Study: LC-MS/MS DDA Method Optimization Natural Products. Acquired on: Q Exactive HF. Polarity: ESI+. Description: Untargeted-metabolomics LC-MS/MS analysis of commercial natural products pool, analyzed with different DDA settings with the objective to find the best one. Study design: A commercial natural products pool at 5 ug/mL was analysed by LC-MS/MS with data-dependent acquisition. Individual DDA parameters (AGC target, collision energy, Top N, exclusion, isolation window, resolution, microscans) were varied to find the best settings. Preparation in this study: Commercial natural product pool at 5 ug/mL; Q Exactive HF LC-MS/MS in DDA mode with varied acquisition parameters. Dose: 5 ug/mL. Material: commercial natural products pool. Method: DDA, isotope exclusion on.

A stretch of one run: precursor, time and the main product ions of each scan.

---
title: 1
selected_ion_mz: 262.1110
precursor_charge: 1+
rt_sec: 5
mz: [73.048, 91.058, 219.919, 221.085, 239.095, 254.927]
h: [510, 554, 100, 108, 999, 37]

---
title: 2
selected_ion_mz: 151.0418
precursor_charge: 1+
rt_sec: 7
mz: [73.047, 75.044, 81.070, 91.058, 93.037, 93.055, 95.086, 100.936, 109.065, 109.102, 151.042]
h: [450, 417, 345, 423, 292, 474, 787, 540, 476, 492, 999]

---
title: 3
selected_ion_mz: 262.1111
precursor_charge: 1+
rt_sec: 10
mz: [56.050, 73.047, 91.058, 119.875, 221.083, 239.095]
h: [27, 486, 481, 29, 93, 999]

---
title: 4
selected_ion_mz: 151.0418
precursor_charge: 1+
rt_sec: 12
mz: [67.055, 73.048, 75.044, 81.071, 91.058, 93.055, 95.086, 100.936, 109.065, 109.102, 119.088, 123.081, 151.042]
h: [378, 416, 494, 443, 481, 471, 823, 767, 573, 452, 270, 420, 999]

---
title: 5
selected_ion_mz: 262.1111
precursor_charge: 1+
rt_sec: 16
mz: [73.020, 73.047, 91.058, 221.085, 224.003, 239.095]
h: [39, 490, 505, 135, 31, 999]

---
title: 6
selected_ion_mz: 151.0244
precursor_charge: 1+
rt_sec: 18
mz: [81.070, 83.943, 93.055, 95.050, 95.086, 100.025, 105.070, 109.065, 116.966, 117.966, 118.035, 123.081, 128.020, 128.031, 148.978, 151.024]
h: [185, 212, 183, 234, 235, 252, 282, 175, 319, 383, 179, 297, 294, 180, 340, 999]

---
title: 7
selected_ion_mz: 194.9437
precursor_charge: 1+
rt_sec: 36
mz: [89.060, 138.067, 166.945, 166.986, 176.934, 184.956, 194.944]
h: [79, 75, 122, 63, 102, 55, 999]

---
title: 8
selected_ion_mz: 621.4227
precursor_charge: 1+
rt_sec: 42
mz: [74.097, 82.069, 130.891, 147.185, 161.833, 183.162, 185.159, 425.151]
h: [999, 22, 23, 116, 25, 579, 136, 25]

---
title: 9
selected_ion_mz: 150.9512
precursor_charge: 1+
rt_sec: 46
mz: [61.011, 62.019, 70.958, 72.938, 73.047, 75.027, 87.907, 90.948, 91.058, 102.930, 105.917, 108.017, 109.015, 114.074, 117.917, 120.941, 123.081, 123.928, 135.928, 136.037, 138.951, 150.951]
h: [642, 27, 42, 154, 689, 29, 39, 64, 999, 41, 48, 33, 87, 44, 39, 187, 24, 24, 90, 37, 167, 194]

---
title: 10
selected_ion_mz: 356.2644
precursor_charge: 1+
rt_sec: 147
mz: [51.961, 57.071, 74.097, 115.143, 219.181, 244.287, 257.109, 303.334]
h: [51, 107, 999, 49, 103, 45, 49, 53]

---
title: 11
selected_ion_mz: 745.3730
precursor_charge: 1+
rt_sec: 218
mz: [144.081, 212.128, 224.128, 355.202]
h: [279, 145, 22, 999]

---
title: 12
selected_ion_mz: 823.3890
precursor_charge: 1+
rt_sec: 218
mz: [63.886, 144.081, 145.014, 164.901, 212.129, 224.127, 355.201]
h: [29, 316, 31, 34, 174, 41, 999]

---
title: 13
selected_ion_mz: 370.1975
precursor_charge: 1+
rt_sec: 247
mz: [57.071, 74.097, 116.071, 134.081, 136.040, 164.034, 182.045, 279.097, 297.108]
h: [118, 999, 43, 47, 97, 192, 23, 33, 27]

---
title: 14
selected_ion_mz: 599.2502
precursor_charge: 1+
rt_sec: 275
mz: [218.770, 234.128, 301.134, 331.145, 394.155, 406.156, 438.186, 439.190, 466.176, 471.179, 497.195, 555.223, 581.242, 599.250]
h: [85, 53, 30, 42, 46, 96, 26, 55, 242, 93, 76, 213, 54, 999]

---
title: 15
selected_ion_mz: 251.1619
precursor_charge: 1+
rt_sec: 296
mz: [59.050, 125.060, 216.841, 223.856, 251.162]
h: [126, 50, 438, 55, 999]

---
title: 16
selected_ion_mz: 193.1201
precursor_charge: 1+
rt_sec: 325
mz: [61.056, 62.018, 82.942, 86.925, 118.963, 141.979, 164.830, 169.973, 193.120]
h: [60, 59, 72, 54, 106, 189, 59, 269, 999]

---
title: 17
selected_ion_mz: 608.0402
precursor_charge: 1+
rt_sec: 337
mz: [55.893, 73.060, 74.097, 89.059, 90.055, 218.796, 234.969, 299.002, 311.000, 312.980, 326.995, 330.990, 354.990, 358.984, 366.865, 419.313, 545.287, 545.788]
h: [41, 46, 66, 51, 46, 195, 76, 70, 879, 443, 892, 743, 999, 89, 45, 53, 53, 60]

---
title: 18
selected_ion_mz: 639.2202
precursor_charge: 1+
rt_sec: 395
mz: [83.050, 153.139, 181.134, 182.137, 207.067, 208.071, 209.129, 210.133, 222.114, 270.982, 271.987, 291.170, 292.174, 301.016, 302.020, 303.032, 303.311, 304.035, 357.043, 358.044, 385.038, 386.040]
h: [284, 129, 532, 214, 258, 196, 277, 162, 142, 127, 135, 467, 468, 328, 223, 999, 113, 924, 288, 304, 507, 725]

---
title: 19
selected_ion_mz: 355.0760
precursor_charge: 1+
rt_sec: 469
mz: [62.007, 69.034, 130.915, 165.055, 217.008, 218.825, 287.051, 303.322, 313.070, 355.074]
h: [52, 999, 54, 907, 751, 229, 434, 62, 65, 203]

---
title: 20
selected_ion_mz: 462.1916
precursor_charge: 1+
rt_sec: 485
mz: [57.071, 74.097, 107.050, 255.065, 389.102]
h: [106, 999, 189, 810, 702]

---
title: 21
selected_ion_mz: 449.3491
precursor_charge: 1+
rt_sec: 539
mz: [57.071, 74.097, 209.128, 292.201, 293.186, 302.187, 376.260, 449.349]
h: [104, 939, 28, 33, 53, 79, 999, 34]

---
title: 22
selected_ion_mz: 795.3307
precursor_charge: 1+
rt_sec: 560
mz: [160.035, 205.095, 248.136, 294.142, 317.160, 363.163, 377.146, 391.196, 413.177, 460.216, 474.201, 482.200, 487.233, 513.253, 541.244, 584.285, 630.290, 699.348, 727.343, 749.325]
h: [38, 29, 32, 91, 26, 37, 34, 151, 51, 72, 96, 26, 22, 33, 55, 160, 137, 21, 999, 73]

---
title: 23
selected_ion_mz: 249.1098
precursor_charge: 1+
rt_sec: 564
mz: [69.034, 129.070, 179.085, 180.045, 180.094, 191.085, 192.093, 193.101, 197.071, 205.102, 206.109, 207.117, 216.093, 219.080, 220.088, 221.073, 221.096, 221.133, 225.066, 231.117, 233.097, 234.104]
h: [50, 45, 124, 141, 44, 95, 105, 155, 70, 61, 509, 146, 165, 229, 54, 68, 141, 540, 45, 234, 75, 999]

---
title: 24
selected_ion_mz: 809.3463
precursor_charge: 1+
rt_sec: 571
mz: [60.042, 139.038, 303.331, 405.211, 474.200, 535.760, 541.242, 584.280, 630.285, 653.272, 715.574, 741.218, 741.357, 767.651]
h: [40, 58, 154, 171, 103, 53, 69, 108, 131, 56, 64, 54, 999, 50]

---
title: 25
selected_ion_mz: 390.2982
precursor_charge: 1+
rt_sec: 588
mz: [74.097, 85.065, 113.982, 173.917, 232.977, 283.004, 303.327, 390.301]
h: [137, 70, 47, 48, 152, 54, 102, 999]

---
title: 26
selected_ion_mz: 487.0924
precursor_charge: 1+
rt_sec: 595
mz: [92.050, 265.150, 303.323, 319.131, 450.118, 487.092]
h: [51, 52, 94, 54, 54, 999]

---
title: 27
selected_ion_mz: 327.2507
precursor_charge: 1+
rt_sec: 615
mz: [69.071, 77.006, 90.977, 95.016, 97.021, 116.053, 118.032, 130.875, 131.003, 155.826, 220.070, 220.089, 249.068, 303.331, 327.250]
h: [35, 139, 74, 355, 36, 31, 42, 31, 36, 33, 56, 44, 29, 43, 999]

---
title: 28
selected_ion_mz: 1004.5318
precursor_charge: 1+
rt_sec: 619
mz: [174.051, 209.042, 213.037, 214.045, 320.111, 345.204, 381.241, 397.235, 409.235, 419.218, 427.247, 429.262, 441.263, 451.246, 453.225, 574.311, 596.319, 607.401, 614.326, 618.302, 636.312, 936.545]
h: [127, 104, 130, 135, 46, 119, 84, 230, 256, 62, 94, 233, 64, 53, 102, 47, 48, 72, 47, 61, 189, 999]

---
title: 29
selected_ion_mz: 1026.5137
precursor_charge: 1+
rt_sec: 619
mz: [131.008, 172.034, 174.050, 202.045, 213.037, 214.045, 236.027, 303.330, 339.192, 387.191, 397.235, 419.217, 427.248, 429.201, 429.261, 436.182, 437.226, 451.243, 502.275, 570.275, 596.320, 636.311]
h: [40, 59, 152, 152, 117, 127, 28, 52, 40, 30, 999, 238, 37, 31, 354, 37, 47, 127, 37, 31, 50, 260]

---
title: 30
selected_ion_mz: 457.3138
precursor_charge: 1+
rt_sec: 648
mz: [74.097, 83.904, 184.889, 252.877, 275.338, 303.328, 336.140, 439.351, 457.310]
h: [149, 70, 220, 74, 65, 283, 55, 59, 999]

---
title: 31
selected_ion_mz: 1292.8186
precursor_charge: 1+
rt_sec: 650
mz: [136.087, 303.316, 377.253, 490.341, 561.371, 575.390, 646.422, 705.463, 787.534, 832.557, 1084.748, 1112.740, 1134.452, 1134.726, 1178.853, 1196.821, 1206.825, 1224.831]
h: [45, 28, 26, 25, 22, 39, 32, 20, 23, 34, 123, 223, 20, 356, 26, 55, 67, 999]

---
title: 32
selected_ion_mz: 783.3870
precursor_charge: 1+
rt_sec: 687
mz: [62.982, 81.929, 187.035, 218.018, 218.042, 259.092, 299.159, 303.321, 479.295, 495.269, 513.279, 517.251, 535.260, 665.362, 697.387, 715.401, 737.382, 737.532]
h: [33, 26, 29, 34, 42, 25, 59, 22, 31, 228, 213, 49, 179, 20, 93, 999, 634, 23]

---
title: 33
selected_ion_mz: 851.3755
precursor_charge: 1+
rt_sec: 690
mz: [112.118, 162.040, 697.387, 715.268, 715.401, 737.380]
h: [29, 32, 105, 58, 999, 99]

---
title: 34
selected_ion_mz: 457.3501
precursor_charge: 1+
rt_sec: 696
mz: [74.097, 303.333, 457.351]
h: [60, 153, 999]

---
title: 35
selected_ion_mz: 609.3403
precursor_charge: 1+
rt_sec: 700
mz: [53.004, 64.978, 218.785, 303.326, 609.340]
h: [51, 72, 230, 101, 999]

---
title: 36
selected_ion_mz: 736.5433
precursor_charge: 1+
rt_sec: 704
mz: [57.071, 74.097, 383.140, 439.203, 495.266, 551.329, 607.394]
h: [131, 999, 50, 68, 101, 54, 40]

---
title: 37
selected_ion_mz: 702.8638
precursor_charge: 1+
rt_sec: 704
mz: [89.060, 90.977, 158.964, 226.952, 294.938, 362.924]
h: [37, 664, 560, 999, 20, 61]

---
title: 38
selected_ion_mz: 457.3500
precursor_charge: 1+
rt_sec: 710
mz: [172.864, 174.090, 184.888, 252.874, 303.333, 404.402, 457.352]
h: [40, 42, 76, 44, 186, 40, 999]

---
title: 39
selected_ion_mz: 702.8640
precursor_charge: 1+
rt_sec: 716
mz: [90.977, 158.964, 226.952, 294.939, 303.336, 362.926]
h: [694, 600, 999, 36, 21, 63]

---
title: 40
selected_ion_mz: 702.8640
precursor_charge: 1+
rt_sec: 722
mz: [90.977, 158.964, 226.952, 294.940, 362.927]
h: [724, 608, 999, 21, 45]

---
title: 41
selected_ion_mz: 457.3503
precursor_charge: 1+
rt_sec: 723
mz: [50.815, 53.716, 67.726, 89.762, 125.902, 218.392, 413.602, 457.352]
h: [44, 40, 48, 50, 46, 175, 51, 999]

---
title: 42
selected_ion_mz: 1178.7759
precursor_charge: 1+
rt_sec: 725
mz: [90.977, 143.877, 158.964, 218.246, 226.952, 294.940, 303.331, 362.926, 379.372, 430.914, 498.899, 566.882, 892.305]
h: [270, 23, 338, 70, 999, 78, 30, 316, 24, 299, 62, 31, 21]

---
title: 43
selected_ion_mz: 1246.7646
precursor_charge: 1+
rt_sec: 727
mz: [90.977, 158.964, 183.978, 226.926, 226.952, 294.939, 362.927, 430.914, 498.901, 566.888]
h: [222, 357, 23, 41, 999, 63, 298, 397, 104, 83]

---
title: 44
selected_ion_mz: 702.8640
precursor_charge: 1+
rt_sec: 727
mz: [90.977, 158.964, 226.952, 362.926]
h: [698, 588, 999, 42]

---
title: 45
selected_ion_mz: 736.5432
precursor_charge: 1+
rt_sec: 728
mz: [57.071, 64.978, 74.097, 89.104, 90.977, 137.030, 158.964, 226.950, 337.697, 495.266, 607.388, 683.232]
h: [115, 113, 999, 47, 110, 47, 72, 85, 46, 119, 55, 64]

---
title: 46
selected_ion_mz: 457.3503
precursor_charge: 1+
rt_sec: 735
mz: [184.978, 303.320, 312.260, 457.347]
h: [59, 125, 48, 999]

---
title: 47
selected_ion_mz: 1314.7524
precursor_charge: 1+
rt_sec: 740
mz: [90.977, 158.964, 219.024, 226.952, 294.940, 303.336, 362.927, 430.914, 498.902, 566.887, 634.869]
h: [205, 276, 77, 999, 60, 25, 301, 335, 123, 88, 33]

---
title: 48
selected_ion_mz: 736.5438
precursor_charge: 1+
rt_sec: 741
mz: [57.070, 64.978, 74.036, 74.097, 90.977, 137.952, 158.964, 226.951, 303.324, 383.135, 397.196, 454.718, 495.266, 607.400, 629.067, 713.321]
h: [103, 63, 56, 999, 154, 53, 92, 123, 104, 78, 58, 56, 96, 76, 66, 61]

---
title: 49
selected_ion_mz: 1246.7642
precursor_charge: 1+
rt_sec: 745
mz: [90.977, 158.964, 218.214, 226.952, 294.939, 362.926, 430.913, 430.978, 498.901, 566.887, 634.868]
h: [195, 311, 65, 999, 53, 293, 318, 24, 82, 73, 23]

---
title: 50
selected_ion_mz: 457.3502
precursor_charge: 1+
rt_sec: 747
mz: [51.080, 88.917, 96.034, 171.014, 252.966, 303.337, 457.348]
h: [55, 42, 55, 49, 61, 128, 999]

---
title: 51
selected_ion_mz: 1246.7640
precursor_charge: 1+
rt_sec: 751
mz: [90.977, 158.964, 226.952, 294.939, 362.926, 430.914, 498.900, 566.885]
h: [183, 338, 999, 52, 276, 325, 83, 42]

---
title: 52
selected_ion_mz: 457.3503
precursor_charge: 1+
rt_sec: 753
mz: [61.966, 184.890, 218.788, 288.784, 457.349]
h: [42, 51, 152, 49, 999]

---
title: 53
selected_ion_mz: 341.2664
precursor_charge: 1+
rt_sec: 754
mz: [59.070, 64.978, 81.908, 150.807, 221.763, 341.266]
h: [50, 106, 53, 60, 106, 999]

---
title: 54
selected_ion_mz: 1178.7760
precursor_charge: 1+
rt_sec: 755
mz: [90.977, 158.964, 226.951, 294.939, 362.926, 430.914, 498.901, 566.887]
h: [242, 363, 999, 60, 240, 263, 52, 30]

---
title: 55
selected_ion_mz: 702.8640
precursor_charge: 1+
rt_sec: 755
mz: [90.977, 158.964, 226.952, 294.939, 362.927]
h: [684, 624, 999, 28, 50]

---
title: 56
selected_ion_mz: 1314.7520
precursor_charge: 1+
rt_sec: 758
mz: [90.977, 158.964, 218.241, 226.930, 226.952, 294.940, 362.926, 430.914, 498.901, 566.891, 634.880]
h: [160, 332, 65, 24, 999, 56, 320, 356, 98, 71, 33]

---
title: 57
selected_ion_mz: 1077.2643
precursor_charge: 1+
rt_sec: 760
mz: [90.977, 158.964, 166.921, 213.105, 221.762, 226.952, 362.928, 430.915, 943.812, 1077.264]
h: [263, 191, 25, 26, 59, 431, 92, 88, 32, 999]

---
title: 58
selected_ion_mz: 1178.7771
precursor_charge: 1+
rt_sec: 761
mz: [90.977, 158.964, 226.952, 294.938, 362.926, 430.914, 498.902, 566.886]
h: [220, 352, 999, 64, 273, 236, 65, 35]

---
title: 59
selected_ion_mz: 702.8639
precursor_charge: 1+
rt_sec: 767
mz: [90.977, 158.964, 226.952, 294.939, 362.927]
h: [674, 603, 999, 27, 49]

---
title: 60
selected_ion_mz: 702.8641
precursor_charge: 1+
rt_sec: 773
mz: [90.977, 158.964, 226.952, 294.941, 362.926]
h: [751, 634, 999, 26, 43]

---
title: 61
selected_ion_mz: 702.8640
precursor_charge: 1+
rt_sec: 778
mz: [90.977, 158.964, 226.952, 294.939, 362.926]
h: [672, 594, 999, 26, 52]

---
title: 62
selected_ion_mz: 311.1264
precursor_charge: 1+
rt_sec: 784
mz: [58.043, 67.096, 142.939, 145.166, 175.034, 311.126]
h: [27, 29, 999, 29, 186, 480]

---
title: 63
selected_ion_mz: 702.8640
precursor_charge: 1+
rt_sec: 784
mz: [90.977, 158.964, 226.952, 294.939, 362.926]
h: [733, 602, 999, 25, 57]
